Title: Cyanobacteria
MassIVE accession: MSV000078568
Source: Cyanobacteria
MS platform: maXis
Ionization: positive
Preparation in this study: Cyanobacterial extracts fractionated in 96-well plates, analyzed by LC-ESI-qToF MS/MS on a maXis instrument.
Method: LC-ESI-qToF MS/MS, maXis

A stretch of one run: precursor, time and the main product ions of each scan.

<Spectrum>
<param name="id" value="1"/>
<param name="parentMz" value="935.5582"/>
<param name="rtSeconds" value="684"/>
<m_z>227.0062 282.0014 363.0103 431.0177 455.4160 494.6814 499.3194 503.3653 504.3646 505.3702 567.0239 606.4305 607.4014 610.3994 635.0307 675.4388 676.4508 693.4623 694.4670 695.4676 771.0405 933.8765</m_z>
<RelativeIntensity>59 15 43 27 16 76 15 100 40 24 19 19 38 16 26 15 14 67 24 16 16 14</RelativeIntensity>
</Spectrum>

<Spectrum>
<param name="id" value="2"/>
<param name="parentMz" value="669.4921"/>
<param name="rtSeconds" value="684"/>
<m_z>130.0183 150.1655 151.1575 227.0059 229.0077 295.0106 307.9638 308.3621 363.0146 364.0168 431.0094 462.1465 470.0460 499.0392 534.1786 537.4731 538.0408 586.4604 643.5286 666.6936 666.7604 667.5656</m_z>
<RelativeIntensity>32 17 18 100 19 17 17 22 41 18 38 20 23 18 17 18 27 17 18 18 19 64</RelativeIntensity>
</Spectrum>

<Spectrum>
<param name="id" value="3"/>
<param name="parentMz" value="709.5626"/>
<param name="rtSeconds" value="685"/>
<m_z>226.9529 227.1497 245.2267 283.2619 362.9316 441.2863 453.3186 472.8990 494.5744 509.3862 539.2614 577.8646 629.2027 639.4153 650.8582 672.2556 691.9506 701.1429 706.1373 706.4891 707.4638 709.5621</m_z>
<RelativeIntensity>1 1 1 1 1 1 1 1 1 1 1 1 1 1 1 1 1 1 1 1 1 100</RelativeIntensity>
</Spectrum>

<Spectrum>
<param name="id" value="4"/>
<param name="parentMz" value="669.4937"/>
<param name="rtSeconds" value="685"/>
<m_z>129.9857 158.9656 216.1134 226.9496 226.9878 252.8747 294.9406 312.2939 333.9520 343.1214 362.9275 363.1667 401.9500 430.9257 469.9231 569.2610 595.6248 604.4980 648.4081 666.7145 667.4114 669.4929</m_z>
<RelativeIntensity>14 20 9 26 9 9 10 18 10 9 28 10 10 17 15 10 9 10 10 10 38 100</RelativeIntensity>
</Spectrum>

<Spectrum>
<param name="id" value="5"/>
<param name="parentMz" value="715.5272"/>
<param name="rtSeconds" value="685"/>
<m_z>132.9838 226.9498 320.8798 321.8681 334.9675 359.8706 375.2433 378.9033 401.3876 441.3030 496.5891 510.8697 626.3602 710.5632 711.4332 711.5671 712.4419 712.5665 713.4316 713.5225 714.0024 715.5253</m_z>
<RelativeIntensity>7 16 8 7 7 8 7 7 9 10 7 7 8 7 14 37 10 14 12 100 9 14</RelativeIntensity>
</Spectrum>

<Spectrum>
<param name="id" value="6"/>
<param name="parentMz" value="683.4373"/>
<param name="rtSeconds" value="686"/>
<m_z>167.9225 183.0984 199.0950 226.9500 292.2419 310.9809 317.2881 359.0281 360.0131 362.9249 401.0037 429.0807 447.8945 497.8436 613.3461 617.1030 617.3503 618.4882 656.5709 680.1982 681.5308 683.4339</m_z>
<RelativeIntensity>5 6 5 13 6 5 6 7 6 7 5 6 6 5 10 5 5 5 5 6 72 100</RelativeIntensity>
</Spectrum>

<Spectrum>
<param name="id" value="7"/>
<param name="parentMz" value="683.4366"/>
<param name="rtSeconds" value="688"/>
<m_z>135.0034 148.1115 151.0715 158.9624 169.1515 190.0597 207.0367 207.9857 313.1631 341.0163 342.1723 347.1346 359.0305 372.1905 430.9108 437.1456 611.9695 613.3246 662.9023 681.3369 681.5313 683.4302</m_z>
<RelativeIntensity>5 4 4 6 4 4 5 4 6 7 6 6 4 4 4 4 5 6 5 4 35 100</RelativeIntensity>
</Spectrum>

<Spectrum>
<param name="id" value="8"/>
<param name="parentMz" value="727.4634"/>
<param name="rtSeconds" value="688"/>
<m_z>147.0790 158.9692 200.9565 226.9520 227.2069 242.9312 249.9161 265.9637 313.3005 334.0298 354.9054 385.2302 456.8224 463.5275 596.8357 651.9003 658.3735 723.4973 724.5396 725.3917 725.5511 727.4577</m_z>
<RelativeIntensity>6 8 6 9 6 7 6 5 6 6 5 6 6 6 6 6 6 6 7 8 22 100</RelativeIntensity>
</Spectrum>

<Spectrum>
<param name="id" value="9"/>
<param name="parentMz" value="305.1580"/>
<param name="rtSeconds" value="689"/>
<m_z>104.9907 129.9820 172.1650 273.0013 303.1041 303.1523 303.1867 305.1557</m_z>
<RelativeIntensity>2 3 2 3 2 2 2 100</RelativeIntensity>
</Spectrum>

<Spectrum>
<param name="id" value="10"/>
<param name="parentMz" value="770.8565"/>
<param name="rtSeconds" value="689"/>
<m_z>158.9614 159.9637 184.8849 226.9520 227.9514 260.0893 265.9666 362.9266 363.9293 370.9507 430.9159 431.9018 498.8960 499.8968 556.3863 566.8878 634.8713 666.8800 702.8625 751.6122 767.6157 768.5623</m_z>
<RelativeIntensity>37 8 9 100 9 9 11 29 15 9 33 9 43 10 8 17 18 9 17 9 8 13</RelativeIntensity>
</Spectrum>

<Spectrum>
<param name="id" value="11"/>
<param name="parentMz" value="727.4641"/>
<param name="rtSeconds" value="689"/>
<m_z>129.9843 158.9609 184.8871 186.0966 191.1039 215.0893 226.9481 252.8761 304.9724 320.8542 352.8964 402.9417 430.9141 480.2460 522.2474 527.7928 657.4310 685.4256 686.4360 724.3257 725.5774 727.4592</m_z>
<RelativeIntensity>7 11 8 8 9 8 20 13 8 7 7 7 11 8 7 8 8 8 8 7 11 100</RelativeIntensity>
</Spectrum>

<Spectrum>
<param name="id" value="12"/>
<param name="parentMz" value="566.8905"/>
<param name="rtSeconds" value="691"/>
<m_z>123.0961 129.9890 158.9615 159.9721 219.1042 226.9499 265.9594 270.2399 293.9997 294.9334 322.3203 331.9748 341.3672 362.9245 363.9220 391.9754 430.9151 431.9126 510.5525 522.5565 564.4081 565.3434</m_z>
<RelativeIntensity>14 14 48 13 13 100 13 18 13 26 13 13 15 99 19 16 42 16 19 36 13 13</RelativeIntensity>
</Spectrum>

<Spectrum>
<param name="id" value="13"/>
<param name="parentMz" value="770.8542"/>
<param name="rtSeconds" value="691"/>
<m_z>132.9855 158.9637 226.9503 256.2491 269.9651 362.9247 363.9202 399.2792 430.9112 469.9207 481.5099 494.5703 497.5826 498.8994 499.9022 566.8859 569.3154 634.8765 702.8651 767.4675 767.5205 768.7947</m_z>
<RelativeIntensity>7 32 100 7 8 9 8 7 25 10 9 16 7 16 10 15 8 13 7 9 9 7</RelativeIntensity>
</Spectrum>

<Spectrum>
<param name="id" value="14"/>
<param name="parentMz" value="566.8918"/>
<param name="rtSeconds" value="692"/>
<m_z>108.0827 158.9647 186.8962 205.7707 226.9507 239.1797 265.9603 268.2969 283.3184 284.2907 294.9442 313.0796 345.7021 362.9265 430.9150 431.9194 441.2828 498.8874 522.5520 523.5636 525.3006 565.2574</m_z>
<RelativeIntensity>10 40 10 11 100 10 17 10 10 10 31 10 11 75 66 10 10 16 14 13 10 10</RelativeIntensity>
</Spectrum>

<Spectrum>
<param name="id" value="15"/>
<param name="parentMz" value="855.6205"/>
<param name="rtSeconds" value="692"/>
<m_z>211.1009 226.9515 241.1039 250.8932 285.1295 294.9973 337.2286 362.9227 373.1811 409.2940 457.2684 494.5669 529.2985 541.3705 613.3871 614.3827 641.4122 647.8940 684.4747 719.8461 851.5983 855.6180</m_z>
<RelativeIntensity>10 25 15 10 22 10 22 23 18 12 10 16 14 14 10 12 10 10 16 11 10 100</RelativeIntensity>
</Spectrum>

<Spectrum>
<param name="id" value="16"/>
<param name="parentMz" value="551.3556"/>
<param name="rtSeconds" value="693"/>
<m_z>89.0431 145.1093 174.0981 175.0316 226.9484 237.1617 270.3154 282.3128 284.3008 291.2047 418.8701 418.9381 469.2068 481.2529 492.5575 497.5413 531.3621 548.3563 549.2048 549.3372 549.4751 551.3517</m_z>
<RelativeIntensity>10 12 9 10 15 9 14 10 10 12 10 10 15 31 12 10 10 10 10 12 30 100</RelativeIntensity>
</Spectrum>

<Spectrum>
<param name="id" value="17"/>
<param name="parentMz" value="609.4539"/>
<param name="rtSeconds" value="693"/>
<m_z>131.0829 227.9566 245.1760 268.0036 269.9916 282.3115 283.2683 283.3199 323.3290 327.2303 341.2090 342.2157 362.9530 401.9369 469.9201 485.3157 520.5809 571.8975 606.6459 607.4018 607.6322 609.4523</m_z>
<RelativeIntensity>8 7 7 7 7 14 7 13 7 13 10 7 7 8 13 7 10 7 10 14 7 100</RelativeIntensity>
</Spectrum>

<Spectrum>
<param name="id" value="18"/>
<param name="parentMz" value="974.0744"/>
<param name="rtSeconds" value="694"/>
<m_z>158.9624 226.9501 228.9492 294.9417 309.1267 326.8817 362.9271 366.2174 430.9163 430.9685 494.5635 495.5693 496.5689 565.2108 566.8849 607.1411 634.8663 673.8878 702.8618 770.8550 838.8388 915.8057</m_z>
<RelativeIntensity>7 32 6 6 5 5 18 5 21 5 100 35 15 8 6 5 5 7 5 6 6 5</RelativeIntensity>
</Spectrum>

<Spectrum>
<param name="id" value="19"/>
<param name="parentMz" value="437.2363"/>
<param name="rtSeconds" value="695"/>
<m_z>156.8809 161.1404 173.1932 184.9369 185.9329 186.2290 214.2682 264.9585 282.3456 301.2433 305.0537 310.0490 320.9440 321.9339 373.2657 391.9758 394.4191 406.3219 434.3850 435.3338 435.3880 435.4521</m_z>
<RelativeIntensity>43 41 37 100 39 43 35 41 45 95 36 50 42 41 39 36 41 43 36 36 37 39</RelativeIntensity>
</Spectrum>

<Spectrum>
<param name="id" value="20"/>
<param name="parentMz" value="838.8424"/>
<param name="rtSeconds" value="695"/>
<m_z>84.9027 159.0021 198.0197 216.9675 227.0047 253.1185 266.0223 301.0688 315.0637 363.0181 431.0165 431.1884 482.9056 499.0190 539.5330 567.0252 635.0217 703.0327 705.1366 771.0499 771.6725 835.9546</m_z>
<RelativeIntensity>9 24 10 11 100 9 17 11 12 20 30 10 9 28 13 11 15 21 10 11 13 10</RelativeIntensity>
</Spectrum>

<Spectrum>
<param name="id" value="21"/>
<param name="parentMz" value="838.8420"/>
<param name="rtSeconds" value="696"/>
<m_z>159.0399 159.0681 227.0600 228.0936 266.0897 269.1248 295.0820 311.3098 349.3317 362.6730 363.0990 365.1225 402.1205 431.1191 499.1349 567.1647 568.1661 635.1848 636.1774 703.1999 771.8584 835.9751</m_z>
<RelativeIntensity>22 12 100 9 14 9 16 11 9 10 13 12 17 37 15 32 10 24 13 42 14 13</RelativeIntensity>
</Spectrum>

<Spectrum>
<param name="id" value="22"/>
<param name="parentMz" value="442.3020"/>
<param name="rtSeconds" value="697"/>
<m_z>189.2115 199.1953 238.2830 252.9926 271.1075 271.2780 272.2921 275.2500 276.2517 317.2600 341.3631 351.3811 425.3922 431.2054 439.4457 439.6763 439.7257 440.6822 440.7240</m_z>
<RelativeIntensity>70 78 67 85 87 76 100 80 98 80 65 91 74 69 72 44 63 91 67</RelativeIntensity>
</Spectrum>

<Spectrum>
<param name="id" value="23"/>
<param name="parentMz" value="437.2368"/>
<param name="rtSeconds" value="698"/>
<m_z>70.0583 184.9801 227.0602 233.0873 234.2254 252.9992 266.0861 279.2840 301.3206 317.3342 321.0081 321.3006 371.3507 372.3470 434.4957 435.3405 435.4244 435.4942</m_z>
<RelativeIntensity>73 43 63 48 57 68 55 57 49 52 53 52 49 48 52 49 100 71</RelativeIntensity>
</Spectrum>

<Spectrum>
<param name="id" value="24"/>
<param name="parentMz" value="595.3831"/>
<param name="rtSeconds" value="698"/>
<m_z>157.1780 200.1910 221.1802 221.2602 227.0584 253.0024 284.9449 295.0812 303.2832 363.0970 392.2906 446.1019 463.1693 466.7493 520.8254 525.5364 526.5441 526.9646 529.5864 548.6108 592.9292 593.5869</m_z>
<RelativeIntensity>56 36 41 38 100 39 37 47 56 68 40 36 40 38 65 49 60 38 39 43 57 48</RelativeIntensity>
</Spectrum>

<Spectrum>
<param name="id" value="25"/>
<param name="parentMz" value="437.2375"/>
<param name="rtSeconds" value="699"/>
<m_z>149.0934 184.9678 252.9969 295.2864 321.0141 352.3105 359.4157 367.1486 369.1884 377.4117 428.8889 434.4254 435.5046</m_z>
<RelativeIntensity>50 65 51 50 100 64 62 64 57 57 76 67 57</RelativeIntensity>
</Spectrum>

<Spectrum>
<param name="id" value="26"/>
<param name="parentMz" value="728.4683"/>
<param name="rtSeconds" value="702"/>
<m_z>141.0330 159.0393 209.1359 223.1980 227.0592 269.0950 454.3683 457.0712 461.1510 532.5085 567.1550 585.5499 591.7780 642.7432 685.7504 686.8076 698.8228 725.8619 725.9427 726.7839 726.8806 726.9320</m_z>
<RelativeIntensity>40 43 43 38 100 40 43 64 42 39 52 41 39 43 57 41 50 40 99 41 54 59</RelativeIntensity>
</Spectrum>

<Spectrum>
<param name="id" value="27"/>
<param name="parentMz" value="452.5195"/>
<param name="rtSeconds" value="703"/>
<m_z>108.1367 133.1667 211.1965 221.1032 247.1713 329.2857 343.3922 363.9779 369.1653 393.3967 429.4250 435.4940</m_z>
<RelativeIntensity>100 68 61 54 52 65 58 54 67 61 57 59</RelativeIntensity>
</Spectrum>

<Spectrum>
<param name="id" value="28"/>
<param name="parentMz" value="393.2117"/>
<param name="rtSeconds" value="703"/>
<m_z>147.1913 149.0958 152.1080 159.0394 209.1388 209.2165 227.0595 249.8829 327.2262 380.2596 391.3093 391.4097 391.4396</m_z>
<RelativeIntensity>27 38 28 23 29 27 100 33 27 39 33 33 29</RelativeIntensity>
</Spectrum>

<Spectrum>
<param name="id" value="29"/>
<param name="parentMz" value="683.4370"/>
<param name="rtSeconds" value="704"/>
<m_z>117.1269 135.1428 157.0257 215.2312 227.0630 231.2217 245.2347 380.1004 471.5181 508.0532 509.1801 543.2012 544.7334 560.8529 613.6390 614.6445 635.1649 652.2159 680.7586 681.4392 681.7275 681.8892</m_z>
<RelativeIntensity>14 10 11 12 21 13 15 10 11 13 11 12 13 10 23 19 13 12 10 12 15 100</RelativeIntensity>
</Spectrum>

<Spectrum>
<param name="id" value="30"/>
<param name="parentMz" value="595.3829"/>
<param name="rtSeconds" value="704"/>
<m_z>143.1545 184.9868 185.9721 186.9861 189.1729 215.1991 227.0584 227.2342 253.0038 259.2430 266.0990 348.4053 363.1099 393.0755 492.7797 511.4196 525.5397 526.5415 527.5267 536.6926 550.8558 563.1229</m_z>
<RelativeIntensity>31 52 31 26 33 32 100 31 35 43 34 29 70 30 28 28 97 51 28 31 32 30</RelativeIntensity>
</Spectrum>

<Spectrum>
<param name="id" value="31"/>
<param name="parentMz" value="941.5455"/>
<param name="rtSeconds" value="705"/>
<m_z>159.0387 227.0586 431.1161 494.8000 514.4781 522.8493 526.4860 527.4925 537.4885 538.4869 539.4899 613.5382 614.5444 629.5983 635.1720 699.6142 700.6164 701.6160 742.2632 771.2233 815.9399 816.9485</m_z>
<RelativeIntensity>24 26 13 12 15 23 11 14 31 12 14 20 13 18 11 100 44 27 12 12 21 12</RelativeIntensity>
</Spectrum>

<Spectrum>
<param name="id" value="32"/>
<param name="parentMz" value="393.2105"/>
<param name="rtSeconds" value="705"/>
<m_z>149.0937 191.1579 227.0654 241.0102 254.9880 257.1606 261.2567 315.3196 333.3806 390.3728 390.4436 391.3618 391.4711</m_z>
<RelativeIntensity>75 62 84 69 66 72 64 70 89 66 62 79 100</RelativeIntensity>
</Spectrum>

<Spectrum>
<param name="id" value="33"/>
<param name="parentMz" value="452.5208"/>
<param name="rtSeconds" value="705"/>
<m_z>217.0254 239.2672 263.2007 318.0638 332.7049 373.3504 382.3784 389.3391 402.1182 414.4794 435.5068 450.4670</m_z>
<RelativeIntensity>67 84 88 100 70 74 67 84 61 68 72 91</RelativeIntensity>
</Spectrum>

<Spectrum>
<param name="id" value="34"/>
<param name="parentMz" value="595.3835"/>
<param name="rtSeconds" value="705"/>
<m_z>105.1181 159.0397 200.2051 225.2700 227.0585 227.2583 295.0828 363.0986 431.1226 458.1531 462.4584 509.5247 525.5335 526.5386 538.8302 539.8706 547.5977 550.8583 592.7789 592.8469 593.6815 593.7848</m_z>
<RelativeIntensity>38 56 40 39 83 43 37 51 40 52 36 43 100 72 47 39 47 67 78 44 56 56</RelativeIntensity>
</Spectrum>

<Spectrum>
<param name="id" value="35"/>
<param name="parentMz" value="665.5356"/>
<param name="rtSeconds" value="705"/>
<m_z>147.1503 159.0373 165.1766 191.1386 227.0600 255.0087 260.0097 273.3112 329.3292 363.0974 463.3065 471.1596 495.4917 529.2797 530.6884 531.6892 544.5571 567.1412 567.1743 585.6418 595.6625 663.7519</m_z>
<RelativeIntensity>19 72 19 23 100 29 20 18 17 67 17 22 24 18 37 19 23 17 20 19 19 58</RelativeIntensity>
</Spectrum>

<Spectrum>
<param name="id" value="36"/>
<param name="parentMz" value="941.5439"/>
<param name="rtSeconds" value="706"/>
<m_z>227.0598 363.1084 431.1172 494.8087 503.4871 514.4744 522.8517 537.4822 538.4875 558.4835 613.5383 629.5735 635.2123 639.5606 640.5654 673.5859 699.6151 700.6194 701.6231 702.6090 816.9489 923.9695</m_z>
<RelativeIntensity>45 22 13 17 12 12 17 22 28 12 17 13 16 19 15 13 100 50 24 23 20 12</RelativeIntensity>
</Spectrum>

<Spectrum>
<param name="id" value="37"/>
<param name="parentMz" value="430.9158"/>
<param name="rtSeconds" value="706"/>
<m_z>91.0167 149.0862 157.0633 159.0385 177.1928 227.0622 228.0615 287.2989 295.0848 319.0247 363.1013 363.4164 365.1224 374.4323 415.4529 428.4854 429.3788</m_z>
<RelativeIntensity>9 6 7 26 7 100 21 7 7 7 6 6 7 7 6 7 5</RelativeIntensity>
</Spectrum>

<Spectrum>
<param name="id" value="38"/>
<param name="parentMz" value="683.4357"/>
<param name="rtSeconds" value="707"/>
<m_z>130.0563 160.0438 225.2551 227.0583 261.1990 263.2492 325.3997 363.1166 369.4259 405.1341 429.2811 459.0615 494.7930 598.6126 602.1220 612.7986 641.5181 680.6036 681.7055 681.7589 681.8142 681.8918</m_z>
<RelativeIntensity>8 8 9 11 8 8 8 9 9 8 8 8 9 9 8 8 8 8 10 13 9 100</RelativeIntensity>
</Spectrum>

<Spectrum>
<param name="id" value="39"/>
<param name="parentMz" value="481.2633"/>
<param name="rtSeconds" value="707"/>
<m_z>102.1382 177.0179 179.2098 183.0599 186.9781 209.1390 227.0654 233.1087 235.2229 284.3203 323.0232 388.4481 415.1689 435.4239 439.4001 441.5118 444.5143 445.2071 478.5020 478.7571 479.0311 479.5497</m_z>
<RelativeIntensity>40 36 51 42 37 39 45 34 39 45 40 39 35 50 35 100 49 42 37 60 39 37</RelativeIntensity>
</Spectrum>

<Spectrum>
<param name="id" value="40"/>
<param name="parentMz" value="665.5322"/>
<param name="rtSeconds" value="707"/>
<m_z>119.1414 126.1273 133.1255 135.1428 159.0425 192.0205 226.9554 227.0615 257.0299 295.0746 324.2516 355.2390 363.0984 431.1224 432.1483 499.1444 530.6834 596.1479 631.1581 663.4291 663.7535 663.7871</m_z>
<RelativeIntensity>23 25 24 23 68 26 30 70 22 23 24 25 44 100 25 26 30 24 32 23 33 71</RelativeIntensity>
</Spectrum>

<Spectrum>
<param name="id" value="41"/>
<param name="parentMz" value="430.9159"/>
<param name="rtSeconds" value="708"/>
<m_z>91.0224 134.1542 136.1608 159.0391 184.9853 223.2041 227.0596 228.0634 229.0659 266.0938 297.2843 331.3555 346.2982 363.1106 363.2000 363.3441 363.3897 365.2592 371.3989 393.2219 428.4341 429.3782</m_z>
<RelativeIntensity>5 4 6 30 5 6 100 6 4 4 5 5 4 5 4 5 5 4 6 6 4 6</RelativeIntensity>
</Spectrum>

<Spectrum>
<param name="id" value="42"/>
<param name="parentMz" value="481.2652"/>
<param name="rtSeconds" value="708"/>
<m_z>225.0699 227.0615 227.9551 245.0416 245.2161 273.2652 298.3115 359.2993 415.4568 440.4521 441.5144 442.5076 443.5263 463.5337 464.7388 465.5632 476.3507 478.5064 479.3621</m_z>
<RelativeIntensity>41 35 58 58 49 58 48 42 55 41 100 56 26 53 62 45 49 48 42</RelativeIntensity>
</Spectrum>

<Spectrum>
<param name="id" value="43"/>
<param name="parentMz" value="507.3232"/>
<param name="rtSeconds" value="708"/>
<m_z>140.1573 155.1456 166.1657 181.1873 184.9745 219.2807 271.2877 301.3173 303.2937 408.6639 419.4550 421.4062 425.3960 437.4428 438.3823 440.4521 442.5059 492.7859 499.4346 505.0701 505.4812 505.5348</m_z>
<RelativeIntensity>47 47 47 41 43 46 40 42 45 46 45 61 50 89 54 47 43 100 41 44 41 82</RelativeIntensity>
</Spectrum>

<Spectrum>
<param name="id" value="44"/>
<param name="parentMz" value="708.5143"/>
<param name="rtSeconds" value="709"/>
<m_z>130.0495 295.0847 340.3411 384.3286 431.1293 439.4139 473.1323 495.5025 496.5051 497.5130 498.2520 498.5053 551.5934 552.6014 553.6036 573.1878 607.6798 608.6843 650.5037 663.7711 664.7761 665.7823</m_z>
<RelativeIntensity>6 4 4 5 4 22 4 100 30 10 4 5 50 13 6 4 9 9 4 54 28 7</RelativeIntensity>
</Spectrum>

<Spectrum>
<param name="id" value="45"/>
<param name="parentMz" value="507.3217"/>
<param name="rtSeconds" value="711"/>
<m_z>98.0751 219.1482 232.2009 259.2383 281.2806 305.1228 379.3328 437.4479 437.5160 438.4497 439.9595 452.0041 454.1016 462.0864 466.7229 467.7266 492.7876 495.5009 497.0620 504.5838 504.7596 505.5204</m_z>
<RelativeIntensity>45 40 39 37 36 37 39 100 41 36 39 37 41 50 76 40 61 36 57 39 60 44</RelativeIntensity>
</Spectrum>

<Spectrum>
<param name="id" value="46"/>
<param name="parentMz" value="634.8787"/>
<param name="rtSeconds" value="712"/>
<m_z>149.0936 159.0408 201.1727 214.1786 216.2258 226.9867 227.0597 228.0656 272.2134 334.1121 345.1955 362.9917 363.1022 364.1052 393.4158 402.1307 431.1187 499.1450 500.1339 570.5834 591.6801 618.7221</m_z>
<RelativeIntensity>11 53 10 10 12 9 81 12 10 9 10 12 100 20 10 10 62 24 10 10 10 9</RelativeIntensity>
</Spectrum>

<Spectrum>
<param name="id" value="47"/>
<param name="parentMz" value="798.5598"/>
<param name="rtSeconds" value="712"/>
<m_z>121.1468 122.1635 134.1616 136.1540 136.1768 137.1797 159.0351 214.2136 227.0596 228.0606 363.0941 431.1190 447.4955 463.4941 464.0081 464.5096 465.0098 466.4834 470.4821 635.1861 685.7645 795.9058</m_z>
<RelativeIntensity>10 4 5 4 100 9 9 5 13 4 6 11 5 8 7 5 4 4 4 5 7 5</RelativeIntensity>
</Spectrum>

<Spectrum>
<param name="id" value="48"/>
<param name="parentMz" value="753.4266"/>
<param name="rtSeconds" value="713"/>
<m_z>94.1087 207.0342 227.0594 364.1039 419.4514 421.4353 424.4773 425.4786 457.0380 525.1710 567.1608 607.6727 616.7380 684.7760 685.7653 685.9953 686.7720 687.7717 710.7385 711.7169 749.2064 751.8611</m_z>
<RelativeIntensity>30 8 23 7 12 8 9 7 7 8 8 7 7 8 100 12 68 12 7 7 7 7</RelativeIntensity>
</Spectrum>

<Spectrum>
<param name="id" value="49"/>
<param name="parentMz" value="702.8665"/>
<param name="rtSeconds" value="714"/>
<m_z>159.0394 227.0619 266.0954 327.2364 363.0998 402.1373 431.1221 433.1177 439.4151 479.9821 495.5038 499.1437 524.6240 531.4584 551.5934 567.1669 567.2181 570.3849 607.6867 663.7726 670.2673 699.9026</m_z>
<RelativeIntensity>35 71 12 7 26 18 60 8 27 8 100 15 8 13 50 12 8 8 27 47 8 10</RelativeIntensity>
</Spectrum>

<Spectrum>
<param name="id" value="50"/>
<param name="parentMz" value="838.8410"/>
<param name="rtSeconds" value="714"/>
<m_z>159.0409 173.1605 174.1640 174.2095 175.2058 176.2292 178.2159 227.0600 266.0877 276.2951 295.0834 363.0987 431.1186 499.1473 567.1603 569.1629 635.1869 685.8185 703.2040 703.8031 771.2290 771.8552</m_z>
<RelativeIntensity>11 100 23 7 8 8 5 74 10 6 8 14 16 6 21 7 10 5 16 5 9 9</RelativeIntensity>
</Spectrum>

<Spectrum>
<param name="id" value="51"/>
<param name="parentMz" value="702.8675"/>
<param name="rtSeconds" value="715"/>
<m_z>159.0393 227.0607 228.0677 346.1989 363.1047 383.3328 431.1198 439.4160 470.1285 495.5042 496.7654 499.1437 551.5942 567.1638 571.4839 607.6866 633.8103 639.7274 663.7739 701.1080 701.1685 701.3530</m_z>
<RelativeIntensity>27 78 18 9 25 12 46 41 15 100 9 28 54 39 10 21 15 10 95 9 12 9</RelativeIntensity>
</Spectrum>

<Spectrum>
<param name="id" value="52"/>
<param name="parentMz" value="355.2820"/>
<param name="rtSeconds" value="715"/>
<m_z>187.1500 227.0668 314.3419 353.3547 353.3904 353.4390</m_z>
<RelativeIntensity>60 70 53 66 52 100</RelativeIntensity>
</Spectrum>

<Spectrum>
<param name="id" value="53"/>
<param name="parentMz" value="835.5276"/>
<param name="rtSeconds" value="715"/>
<m_z>66.9674 159.0429 171.1466 173.1616 174.1699 227.0620 363.1013 431.1201 495.8208 499.1420 508.0591 508.1219 567.1619 618.1088 635.1757 686.7706 701.1738 703.2037 704.1964 705.2083 771.8491 832.0881</m_z>
<RelativeIntensity>5 13 10 100 6 44 12 8 5 9 5 5 14 5 10 7 5 14 10 5 5 5</RelativeIntensity>
</Spectrum>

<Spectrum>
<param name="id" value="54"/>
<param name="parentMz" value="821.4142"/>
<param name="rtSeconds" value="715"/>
<m_z>159.0414 162.2045 227.0602 266.0898 308.1081 353.2612 363.1628 423.1007 431.1415 450.3261 492.5415 512.0065 547.8011 548.2066 636.7430 653.6573 685.7670 686.7711 687.7670 755.8167 807.7464 818.8000</m_z>
<RelativeIntensity>16 16 54 16 12 9 12 9 12 9 12 10 11 9 11 11 88 100 20 13 9 10</RelativeIntensity>
</Spectrum>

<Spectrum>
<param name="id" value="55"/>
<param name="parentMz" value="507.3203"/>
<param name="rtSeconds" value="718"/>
<m_z>130.0473 175.1451 209.1478 210.2144 215.1149 234.0947 265.2850 372.3668 377.0180 407.4738 417.4479 437.4468 438.4453 439.4756 441.5010 459.4405 464.7437 492.7894 504.6094 505.4057 505.4820 505.5831</m_z>
<RelativeIntensity>52 39 40 40 32 32 34 34 39 43 34 100 32 49 70 64 34 52 34 36 37 39</RelativeIntensity>
</Spectrum>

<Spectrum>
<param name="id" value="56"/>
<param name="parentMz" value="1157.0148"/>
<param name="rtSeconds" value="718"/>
<m_z>227.0619 313.3047 329.3983 338.1561 363.0965 431.1230 446.2624 467.1845 494.5965 494.8040 495.8072 496.8049 532.5004 556.7363 587.1949 698.7399 703.2153 717.2634 878.3060 902.0043 1126.3287 1154.3142</m_z>
<RelativeIntensity>36 9 10 10 8 13 7 7 8 100 52 8 8 8 7 11 12 7 9 9 9 8</RelativeIntensity>
</Spectrum>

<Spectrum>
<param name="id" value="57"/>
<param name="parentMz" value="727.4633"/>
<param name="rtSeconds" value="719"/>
<m_z>227.0570 252.9922 258.3016 321.0188 347.3250 431.1349 525.0684 533.0234 541.6852 591.7858 657.6821 685.2958 685.7652 686.7663 687.7750 688.0815 688.7755 693.7696 703.7861 709.6637 725.8945 725.9496</m_z>
<RelativeIntensity>4 2 1 1 1 2 2 1 1 1 2 2 100 44 13 1 3 1 2 1 3 1</RelativeIntensity>
</Spectrum>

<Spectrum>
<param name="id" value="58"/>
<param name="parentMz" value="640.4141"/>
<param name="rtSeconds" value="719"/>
<m_z>130.0494 147.1889 159.0404 187.1468 199.1849 215.1905 227.0604 240.0716 243.0419 266.0868 295.3344 321.1080 345.3615 377.8528 523.5883 532.7891 569.5752 587.6331 591.5921 627.7863 637.8641 638.8359</m_z>
<RelativeIntensity>35 31 100 27 35 29 75 28 27 45 32 29 28 27 30 28 39 32 27 37 35 38</RelativeIntensity>
</Spectrum>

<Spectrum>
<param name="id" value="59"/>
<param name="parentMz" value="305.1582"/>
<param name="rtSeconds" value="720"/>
<m_z>231.1514 243.0985 258.8927 303.1859 303.2106 303.2730</m_z>
<RelativeIntensity>30 30 48 100 54 27</RelativeIntensity>
</Spectrum>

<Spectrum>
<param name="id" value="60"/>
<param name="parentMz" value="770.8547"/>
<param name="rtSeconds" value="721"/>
<m_z>108.1053 109.1004 125.1664 158.9994 227.0060 245.0296 266.0273 363.0060 395.2617 431.0171 441.8683 458.9384 499.0207 500.0334 538.0454 567.0267 571.2839 634.6720 635.0202 636.0458 703.0341 767.7400</m_z>
<RelativeIntensity>15 8 7 17 100 9 8 13 9 49 8 10 45 11 8 13 8 9 12 10 11 8</RelativeIntensity>
</Spectrum>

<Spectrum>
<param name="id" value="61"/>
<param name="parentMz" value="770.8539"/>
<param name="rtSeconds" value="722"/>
<m_z>108.0811 139.1116 158.9636 226.9532 243.9558 265.9685 294.9365 295.2230 295.9416 339.0584 362.9249 430.9113 498.9014 515.3581 533.3688 566.8928 631.1639 634.8748 636.9054 702.8732 738.9489 770.8529</m_z>
<RelativeIntensity>6 5 11 100 5 10 13 5 6 6 33 20 25 5 5 23 5 15 7 23 6 7</RelativeIntensity>
</Spectrum>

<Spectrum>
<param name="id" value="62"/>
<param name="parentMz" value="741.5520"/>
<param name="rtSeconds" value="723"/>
<m_z>158.9644 255.2360 256.2652 265.9600 294.9426 400.0594 401.9380 430.9142 469.9296 474.9375 498.9065 540.8921 605.9045 621.3322 674.6342 708.5802 735.4363 737.5051 738.3605 738.5040 739.5533 741.5486</m_z>
<RelativeIntensity>1 1 1 2 1 1 1 1 3 1 1 1 1 1 1 1 1 1 1 1 1 100</RelativeIntensity>
</Spectrum>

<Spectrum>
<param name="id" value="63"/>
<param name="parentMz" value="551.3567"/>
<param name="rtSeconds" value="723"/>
<m_z>108.0806 121.1081 155.0312 189.1258 203.1751 226.9461 254.2809 267.2092 287.1469 464.5092 465.2504 467.2687 470.2118 479.2620 481.2605 492.5522 508.5452 522.8038 548.4885 548.8550 549.5246 551.3510</m_z>
<RelativeIntensity>8 9 7 8 8 7 7 7 7 8 10 7 7 7 27 13 18 7 9 9 8 100</RelativeIntensity>
</Spectrum>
